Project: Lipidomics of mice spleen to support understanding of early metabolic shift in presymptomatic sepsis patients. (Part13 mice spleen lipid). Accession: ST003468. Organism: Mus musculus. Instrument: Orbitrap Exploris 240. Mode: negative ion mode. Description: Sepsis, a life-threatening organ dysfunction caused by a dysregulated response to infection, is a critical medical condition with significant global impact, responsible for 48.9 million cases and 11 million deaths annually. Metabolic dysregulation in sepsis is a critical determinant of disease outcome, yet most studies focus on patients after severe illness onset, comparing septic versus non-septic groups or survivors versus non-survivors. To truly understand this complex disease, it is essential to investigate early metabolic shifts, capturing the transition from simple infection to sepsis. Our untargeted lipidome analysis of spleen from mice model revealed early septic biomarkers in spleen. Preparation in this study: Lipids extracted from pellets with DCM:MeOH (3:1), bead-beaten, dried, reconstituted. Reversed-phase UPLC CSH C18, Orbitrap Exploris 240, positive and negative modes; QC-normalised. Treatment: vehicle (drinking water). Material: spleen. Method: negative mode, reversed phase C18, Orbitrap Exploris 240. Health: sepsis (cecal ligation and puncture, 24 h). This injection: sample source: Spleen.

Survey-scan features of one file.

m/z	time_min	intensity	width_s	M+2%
1200.192	3.26	3.0e5	4	-
697.107	3.26	1.8e5	5	-
201.071	3.26	1.6e5	5	-
598.130	3.27	1.1e6	5	30
607.137	3.27	1.0e6	4	33
1124.187	3.27	9.5e5	3	84
668.033	3.27	7.3e5	5	-
720.011	3.27	6.0e5	5	54
683.005	3.27	5.1e5	4	62
625.030	3.27	4.6e5	4	-
730.039	3.27	4.6e5	5	39
491.090	3.27	4.3e5	4	-
624.109	3.27	3.5e5	3	-
626.031	3.27	3.3e5	3	-
678.062	3.27	3.1e5	4	-
462.117	3.27	2.8e5	5	-
658.004	3.27	2.4e5	5	-
697.974	3.27	2.4e5	3	-
686.003	3.27	2.3e5	3	-
606.140	3.27	1.9e5	4	-
625.105	3.28	3.6e5	5	-
627.028	3.28	3.4e5	3	-
701.084	3.28	2.6e5	6	45
628.029	3.28	2.2e5	3	-
848.057	3.28	2.2e5	5	-
709.019	3.28	2.1e5	3	-
659.004	3.28	2.1e5	3	-
708.018	3.28	1.9e5	5	-
618.056	3.28	1.9e5	3	-
861.336	3.28	1.5e5	3	-
649.131	3.29	1.0e6	4	-
693.034	3.29	4.7e5	5	55
719.091	3.29	2.6e5	4	-
736.518	3.29	2.4e5	3	-
749.044	3.29	2.1e5	4	-
830.134	3.29	1.8e5	3	-
829.132	3.29	1.6e5	5	-
850.056	3.30	1.8e5	3	-
736.017	3.31	5.5e5	5	60
210.950	3.31	5.3e5	26	-
746.046	3.31	4.2e5	5	64
745.117	3.31	2.7e5	3	47
861.085	3.31	1.6e5	4	-
299.002	3.32	2.3e5	16	-
256.955	3.33	4.7e5	27	-
731.066	3.33	4.0e5	3	62
938.087	3.33	1.7e5	3	42
956.010	3.33	1.5e5	4	94
935.108	3.35	3.2e5	4	74
641.107	3.35	2.2e5	4	-
821.115	3.35	1.8e5	5	-
757.075	3.35	1.7e5	4	46
822.115	3.35	1.6e5	4	50
717.105	3.36	6.1e5	4	50
785.092	3.36	5.5e5	4	-
787.066	3.36	5.1e5	3	58
671.099	3.36	4.3e5	4	53
805.992	3.36	3.1e5	3	75
681.081	3.36	2.3e5	3	35
707.076	3.36	1.5e5	4	78
795.963	3.37	3.9e5	3	106
502.138	3.38	1.7e5	24	-
221.842	3.39	3.4e5	10	-
207.837	3.39	2.9e5	10	-
215.868	3.39	2.3e5	14	-
205.840	3.40	3.1e5	10	-
217.866	3.40	1.8e5	8	-
630.007	3.42	4.5e5	4	84
640.036	3.42	4.0e5	4	67
621.111	3.43	1.2e6	5	31
581.140	3.43	5.1e5	5	-
634.002	3.43	1.5e5	3	-
744.046	3.44	8.1e5	3	-
734.016	3.44	5.9e5	6	-
754.072	3.44	3.6e5	3	-
670.116	3.46	4.4e5	3	-
297.047	3.46	4.0e5	3	-
699.107	3.46	3.4e5	5	-
683.135	3.46	2.9e5	4	55
700.107	3.46	2.6e5	4	-
777.082	3.46	2.2e5	4	66
826.041	3.46	1.9e5	4	-
771.976	3.46	1.7e5	6	-
700.020	3.46	1.5e5	5	-
593.122	3.47	8.3e5	4	24
759.003	3.47	7.4e5	4	77
589.070	3.47	5.7e5	3	35
639.128	3.47	3.7e5	4	-
701.104	3.47	3.5e5	4	-
795.088	3.47	3.4e5	4	57
1225.271	3.47	3.1e5	3	-
702.026	3.47	3.0e5	3	-
771.111	3.47	2.7e5	4	39
796.009	3.47	2.7e5	4	74
937.334	3.47	2.5e5	3	43
1224.271	3.47	2.4e5	3	-
1274.195	3.47	2.4e5	3	-
703.025	3.47	2.2e5	4	-
814.012	3.47	2.1e5	5	97
696.149	3.47	2.1e5	3	-
